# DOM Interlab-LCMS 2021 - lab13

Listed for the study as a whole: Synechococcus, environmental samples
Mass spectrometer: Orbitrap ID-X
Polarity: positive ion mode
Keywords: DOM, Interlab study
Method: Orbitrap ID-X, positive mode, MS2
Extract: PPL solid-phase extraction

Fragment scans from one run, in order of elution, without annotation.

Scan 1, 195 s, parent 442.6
114.2 (rel. 7)
146.8 (rel. 3)
146.9 (rel. 3)
173.5 (rel. 4)
283.4 (rel. 5)
284.4 (rel. 29)
285.4 (rel. 6)
286.4 (rel. 15)
314.5 (rel. 6)
361.5 (rel. 5)
361.5 (rel. 4)
389.5 (rel. 5)
389.5 (rel. 5)
407.5 (rel. 9)
407.5 (rel. 7)
412.6 (rel. 12)
425.5 (rel. 6)
425.6 (rel. 5)
442.5 (rel. 100)
442.5 (rel. 3)
442.6 (rel. 3)
442.6 (rel. 4)

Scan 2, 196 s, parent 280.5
85.0 (rel. 4)
138.3 (rel. 6)
172.1 (rel. 2)
173.5 (rel. 2)
180.3 (rel. 2)
196.3 (rel. 5)
216.3 (rel. 14)
220.3 (rel. 3)
224.4 (rel. 2)
234.2 (rel. 2)
234.3 (rel. 5)
262.4 (rel. 2)
262.4 (rel. 2)
262.4 (rel. 2)
262.4 (rel. 2)
263.4 (rel. 3)
280.4 (rel. 7)
280.4 (rel. 7)
280.4 (rel. 6)
280.4 (rel. 26)
280.5 (rel. 100)
280.5 (rel. 3)

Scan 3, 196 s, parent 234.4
72.1 (rel. 10)
74.1 (rel. 13)
83.1 (rel. 7)
99.1 (rel. 6)
110.2 (rel. 35)
111.2 (rel. 10)
114.1 (rel. 5)
114.2 (rel. 11)
116.2 (rel. 10)
128.2 (rel. 22)
142.2 (rel. 6)
152.1 (rel. 3)
152.2 (rel. 14)
171.1 (rel. 9)
173.5 (rel. 6)
189.1 (rel. 10)
194.1 (rel. 32)
202.3 (rel. 23)
212.2 (rel. 9)
234.3 (rel. 28)
234.4 (rel. 100)
234.4 (rel. 19)

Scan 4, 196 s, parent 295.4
69.1 (rel. 5)
84.1 (rel. 8)
120.2 (rel. 18)
139.2 (rel. 6)
166.3 (rel. 9)
170.2 (rel. 14)
173.5 (rel. 14)
214.2 (rel. 24)
231.3 (rel. 7)
232.3 (rel. 10)
232.3 (rel. 7)
235.3 (rel. 10)
249.4 (rel. 7)
263.4 (rel. 12)
277.4 (rel. 29)
277.4 (rel. 7)
278.4 (rel. 16)
281.4 (rel. 7)
295.4 (rel. 8)
295.4 (rel. 78)
295.5 (rel. 100)
295.5 (rel. 19)

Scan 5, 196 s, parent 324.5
59.1 (rel. 4)
115.2 (rel. 7)
146.8 (rel. 4)
146.9 (rel. 3)
173.5 (rel. 5)
222.3 (rel. 4)
227.4 (rel. 4)
262.4 (rel. 5)
263.4 (rel. 6)
265.4 (rel. 4)
293.4 (rel. 8)
306.5 (rel. 6)
307.4 (rel. 20)
308.4 (rel. 5)
311.1 (rel. 2)
320.3 (rel. 2)
324.4 (rel. 10)
324.5 (rel. 17)
324.5 (rel. 100)
324.5 (rel. 79)

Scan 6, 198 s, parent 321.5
61.1 (rel. 11)
70.1 (rel. 27)
77.0 (rel. 10)
154.2 (rel. 15)
173.5 (rel. 45)
220.3 (rel. 23)
255.3 (rel. 28)
259.4 (rel. 23)
263.4 (rel. 26)
273.4 (rel. 49)
277.4 (rel. 29)
277.4 (rel. 23)
279.4 (rel. 21)
287.4 (rel. 100)
291.4 (rel. 46)
291.4 (rel. 34)
305.4 (rel. 100)
305.5 (rel. 51)
306.4 (rel. 21)

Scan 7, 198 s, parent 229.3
55.1 (rel. 11)
63.0 (rel. 4)
67.1 (rel. 11)
70.1 (rel. 100)
81.2 (rel. 16)
95.2 (rel. 25)
107.1 (rel. 19)
109.2 (rel. 13)
109.2 (rel. 19)
116.2 (rel. 17)
123.2 (rel. 14)
127.2 (rel. 4)
133.2 (rel. 22)
147.3 (rel. 12)
151.3 (rel. 16)
179.3 (rel. 14)
188.1 (rel. 12)
194.1 (rel. 5)
229.3 (rel. 94)
229.4 (rel. 12)
229.4 (rel. 23)

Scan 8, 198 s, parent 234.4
72.1 (rel. 11)
74.1 (rel. 14)
83.1 (rel. 9)
86.1 (rel. 8)
98.1 (rel. 3)
110.2 (rel. 35)
111.2 (rel. 11)
114.1 (rel. 2)
114.2 (rel. 11)
116.2 (rel. 14)
128.2 (rel. 23)
152.2 (rel. 18)
170.2 (rel. 7)
171.1 (rel. 7)
174.3 (rel. 8)
189.1 (rel. 6)
194.1 (rel. 23)
202.3 (rel. 33)
212.2 (rel. 6)
234.3 (rel. 21)
234.4 (rel. 100)
234.4 (rel. 14)

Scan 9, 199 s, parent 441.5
114.2 (rel. 13)
127.2 (rel. 6)
169.2 (rel. 6)
173.5 (rel. 26)
224.3 (rel. 9)
238.3 (rel. 8)
268.4 (rel. 8)
283.4 (rel. 9)
284.4 (rel. 100)
285.4 (rel. 8)
286.4 (rel. 58)
296.5 (rel. 8)
300.4 (rel. 14)
314.5 (rel. 19)
343.4 (rel. 5)
389.5 (rel. 9)
389.5 (rel. 8)
407.5 (rel. 15)
407.5 (rel. 12)
425.5 (rel. 8)
425.6 (rel. 7)
427.5 (rel. 5)

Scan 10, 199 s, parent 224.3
58.1 (rel. 9)
60.1 (rel. 6)
73.0 (rel. 9)
79.1 (rel. 14)
91.1 (rel. 11)
93.2 (rel. 56)
114.1 (rel. 86)
119.2 (rel. 6)
121.2 (rel. 25)
132.1 (rel. 45)
142.1 (rel. 25)
150.3 (rel. 6)
155.1 (rel. 6)
156.1 (rel. 9)
160.1 (rel. 48)
165.2 (rel. 41)
173.5 (rel. 7)
201.2 (rel. 7)
206.3 (rel. 7)
224.3 (rel. 10)
224.4 (rel. 100)
224.4 (rel. 58)

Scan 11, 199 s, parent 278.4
83.1 (rel. 4)
110.2 (rel. 3)
128.2 (rel. 8)
149.2 (rel. 2)
160.3 (rel. 5)
173.1 (rel. 2)
173.5 (rel. 4)
201.2 (rel. 5)
210.3 (rel. 3)
214.1 (rel. 3)
214.2 (rel. 3)
218.3 (rel. 4)
219.3 (rel. 15)
228.3 (rel. 11)
246.4 (rel. 3)
246.4 (rel. 4)
260.4 (rel. 3)
261.4 (rel. 4)
278.4 (rel. 5)
278.4 (rel. 100)
278.5 (rel. 44)
278.5 (rel. 7)

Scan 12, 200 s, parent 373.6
86.2 (rel. 3)
89.9 (rel. 2)
146.8 (rel. 3)
172.3 (rel. 5)
285.4 (rel. 33)
293.4 (rel. 3)
299.5 (rel. 3)
311.4 (rel. 2)
321.4 (rel. 3)
339.4 (rel. 3)
339.4 (rel. 8)
340.8 (rel. 2)
356.5 (rel. 3)
357.4 (rel. 2)
357.5 (rel. 3)
358.5 (rel. 10)
359.5 (rel. 3)
373.5 (rel. 7)
373.5 (rel. 7)
373.5 (rel. 5)
373.6 (rel. 100)
373.6 (rel. 5)

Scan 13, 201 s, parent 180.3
57.0 (rel. 100)
59.1 (rel. 6)
85.0 (rel. 6)
93.2 (rel. 12)
98.1 (rel. 19)
114.1 (rel. 4)
116.1 (rel. 10)
117.1 (rel. 4)
120.2 (rel. 52)
121.2 (rel. 5)
134.2 (rel. 8)
148.3 (rel. 5)
152.3 (rel. 9)
162.2 (rel. 5)
162.3 (rel. 10)
173.5 (rel. 5)
177.4 (rel. 4)
180.2 (rel. 9)
180.3 (rel. 34)
180.3 (rel. 5)
180.3 (rel. 18)
180.4 (rel. 6)

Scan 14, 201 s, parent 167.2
57.0 (rel. 7)
57.1 (rel. 5)
79.1 (rel. 5)
85.0 (rel. 100)
93.2 (rel. 6)
103.1 (rel. 24)
107.2 (rel. 4)
121.1 (rel. 10)
121.2 (rel. 5)
125.2 (rel. 4)
126.1 (rel. 5)
139.2 (rel. 6)
144.1 (rel. 5)
149.2 (rel. 6)
167.2 (rel. 16)
167.2 (rel. 4)
167.3 (rel. 5)

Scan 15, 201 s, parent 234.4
72.1 (rel. 7)
74.1 (rel. 7)
83.1 (rel. 4)
85.1 (rel. 1)
86.1 (rel. 5)
108.1 (rel. 1)
110.2 (rel. 20)
111.2 (rel. 4)
114.2 (rel. 5)
116.2 (rel. 7)
128.2 (rel. 13)
152.2 (rel. 9)
171.1 (rel. 4)
174.3 (rel. 18)
189.1 (rel. 2)
194.1 (rel. 10)
202.3 (rel. 15)
202.3 (rel. 13)
212.2 (rel. 2)
234.3 (rel. 9)
234.4 (rel. 100)
234.4 (rel. 8)

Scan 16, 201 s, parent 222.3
58.1 (rel. 16)
91.1 (rel. 38)
105.2 (rel. 16)
112.1 (rel. 9)
119.2 (rel. 10)
130.2 (rel. 9)
135.2 (rel. 6)
140.1 (rel. 5)
148.2 (rel. 10)
158.1 (rel. 2)
162.3 (rel. 10)
163.2 (rel. 5)
163.2 (rel. 5)
178.3 (rel. 6)
178.3 (rel. 8)
190.3 (rel. 19)
204.3 (rel. 5)
204.3 (rel. 4)
222.3 (rel. 100)
222.4 (rel. 66)
222.4 (rel. 20)

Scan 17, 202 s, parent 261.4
84.1 (rel. 52)
86.2 (rel. 100)
130.2 (rel. 14)
132.2 (rel. 62)
142.2 (rel. 5)
173.5 (rel. 4)
198.3 (rel. 18)
244.4 (rel. 17)
261.4 (rel. 14)
261.4 (rel. 19)
261.4 (rel. 4)

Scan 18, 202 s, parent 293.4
85.1 (rel. 3)
97.1 (rel. 2)
101.2 (rel. 4)
149.2 (rel. 3)
167.2 (rel. 8)
173.5 (rel. 5)
173.5 (rel. 5)
230.2 (rel. 5)
231.4 (rel. 6)
233.3 (rel. 4)
247.4 (rel. 4)
247.4 (rel. 5)
252.2 (rel. 2)
257.4 (rel. 4)
275.4 (rel. 9)
275.4 (rel. 20)
276.4 (rel. 5)
276.4 (rel. 5)
293.4 (rel. 25)
293.4 (rel. 100)
293.5 (rel. 20)

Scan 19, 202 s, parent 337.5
127.2 (rel. 5)
169.2 (rel. 6)
173.5 (rel. 21)
232.3 (rel. 7)
233.2 (rel. 7)
260.3 (rel. 4)
260.4 (rel. 8)
263.4 (rel. 7)
277.4 (rel. 7)
287.4 (rel. 10)
291.4 (rel. 7)
305.4 (rel. 10)
309.3 (rel. 4)
319.4 (rel. 29)
319.5 (rel. 13)
320.4 (rel. 6)
320.4 (rel. 13)
320.5 (rel. 7)
337.4 (rel. 11)
337.5 (rel. 92)
337.5 (rel. 100)
337.6 (rel. 40)

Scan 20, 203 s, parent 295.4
146.8 (rel. 3)
146.8 (rel. 5)
146.9 (rel. 4)
170.2 (rel. 4)
173.5 (rel. 6)
217.3 (rel. 6)
221.3 (rel. 4)
232.3 (rel. 7)
235.3 (rel. 7)
245.1 (rel. 4)
249.4 (rel. 6)
263.4 (rel. 19)
277.4 (rel. 29)
277.4 (rel. 6)
278.4 (rel. 9)
278.4 (rel. 8)
281.4 (rel. 8)
295.4 (rel. 10)
295.4 (rel. 69)
295.5 (rel. 100)
295.5 (rel. 29)
295.5 (rel. 29)

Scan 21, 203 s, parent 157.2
55.1 (rel. 7)
67.1 (rel. 6)
69.1 (rel. 9)
79.1 (rel. 57)
81.1 (rel. 4)
91.1 (rel. 11)
93.2 (rel. 100)
95.1 (rel. 13)
95.2 (rel. 5)
97.2 (rel. 95)
111.2 (rel. 45)
121.2 (rel. 30)
139.2 (rel. 89)
157.2 (rel. 11)

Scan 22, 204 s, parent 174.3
69.1 (rel. 5)
79.1 (rel. 25)
93.2 (rel. 55)
97.2 (rel. 52)
111.2 (rel. 39)
114.2 (rel. 7)
121.2 (rel. 16)
139.2 (rel. 100)
157.2 (rel. 69)

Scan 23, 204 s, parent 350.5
72.2 (rel. 9)
136.2 (rel. 16)
167.2 (rel. 17)
171.0 (rel. 5)
173.5 (rel. 24)
181.2 (rel. 6)
184.3 (rel. 21)
204.2 (rel. 6)
212.3 (rel. 38)
235.4 (rel. 15)
263.4 (rel. 9)
305.1 (rel. 5)
307.4 (rel. 10)
307.5 (rel. 18)
308.5 (rel. 14)
321.4 (rel. 16)
325.5 (rel. 100)
334.4 (rel. 10)
335.5 (rel. 25)
335.5 (rel. 15)

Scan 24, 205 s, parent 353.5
167.2 (rel. 8)
173.5 (rel. 3)
184.3 (rel. 8)
195.3 (rel. 3)
212.3 (rel. 14)
249.1 (rel. 2)
267.2 (rel. 2)
307.5 (rel. 9)
308.5 (rel. 5)
321.4 (rel. 4)
325.5 (rel. 34)
326.5 (rel. 4)
335.5 (rel. 4)
335.5 (rel. 5)
336.4 (rel. 3)
353.4 (rel. 1)
353.5 (rel. 8)
353.5 (rel. 100)
353.6 (rel. 3)

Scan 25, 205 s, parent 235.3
130.2 (rel. 25)
132.2 (rel. 21)
157.2 (rel. 17)
158.2 (rel. 60)
175.3 (rel. 100)
212.2 (rel. 7)
217.3 (rel. 9)
218.3 (rel. 7)
235.3 (rel. 29)
235.4 (rel. 4)
235.4 (rel. 11)

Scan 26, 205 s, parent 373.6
86.2 (rel. 2)
172.3 (rel. 2)
173.5 (rel. 5)
285.4 (rel. 33)
286.4 (rel. 3)
293.4 (rel. 3)
298.4 (rel. 2)
299.5 (rel. 3)
321.4 (rel. 3)
339.4 (rel. 1)
339.4 (rel. 5)
357.5 (rel. 2)
358.5 (rel. 9)
373.5 (rel. 3)
373.5 (rel. 4)
373.5 (rel. 5)
373.6 (rel. 100)

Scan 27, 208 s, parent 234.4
72.1 (rel. 3)
74.1 (rel. 3)
85.1 (rel. 1)
108.1 (rel. 1)
110.2 (rel. 7)
116.2 (rel. 3)
128.2 (rel. 5)
130.2 (rel. 5)
132.2 (rel. 4)
152.2 (rel. 3)
157.2 (rel. 4)
158.2 (rel. 11)
174.3 (rel. 17)
175.3 (rel. 18)
189.1 (rel. 4)
194.1 (rel. 2)
202.3 (rel. 5)
202.3 (rel. 12)
212.2 (rel. 6)
234.3 (rel. 7)
234.4 (rel. 100)
234.4 (rel. 6)

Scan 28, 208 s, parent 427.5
71.2 (rel. 5)
85.2 (rel. 5)
101.2 (rel. 3)
111.2 (rel. 5)
129.2 (rel. 6)
147.2 (rel. 5)
173.5 (rel. 8)
212.3 (rel. 3)
241.4 (rel. 3)
269.4 (rel. 48)
270.4 (rel. 3)
271.4 (rel. 21)
285.4 (rel. 3)
299.4 (rel. 8)
300.4 (rel. 4)
427.5 (rel. 100)
427.6 (rel. 7)
427.6 (rel. 5)

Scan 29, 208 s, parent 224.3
57.0 (rel. 9)
58.1 (rel. 13)
60.1 (rel. 6)
73.0 (rel. 7)
79.1 (rel. 16)
91.0 (rel. 5)
91.1 (rel. 9)
93.2 (rel. 43)
95.1 (rel. 5)
98.1 (rel. 9)
114.1 (rel. 100)
121.2 (rel. 17)
132.1 (rel. 19)
137.2 (rel. 5)
142.1 (rel. 58)
156.1 (rel. 5)
160.1 (rel. 25)
165.2 (rel. 33)
206.3 (rel. 5)
224.3 (rel. 10)
224.4 (rel. 87)
224.4 (rel. 53)

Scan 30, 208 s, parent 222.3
58.1 (rel. 13)
91.1 (rel. 28)
112.1 (rel. 7)
119.2 (rel. 8)
130.1 (rel. 3)
130.2 (rel. 4)
135.2 (rel. 6)
140.1 (rel. 2)
148.2 (rel. 6)
158.1 (rel. 3)
161.2 (rel. 13)
162.3 (rel. 5)
163.2 (rel. 6)
173.5 (rel. 6)
176.3 (rel. 19)
178.3 (rel. 4)
178.3 (rel. 6)
190.3 (rel. 10)
204.3 (rel. 35)
222.3 (rel. 100)
222.4 (rel. 36)
222.4 (rel. 24)
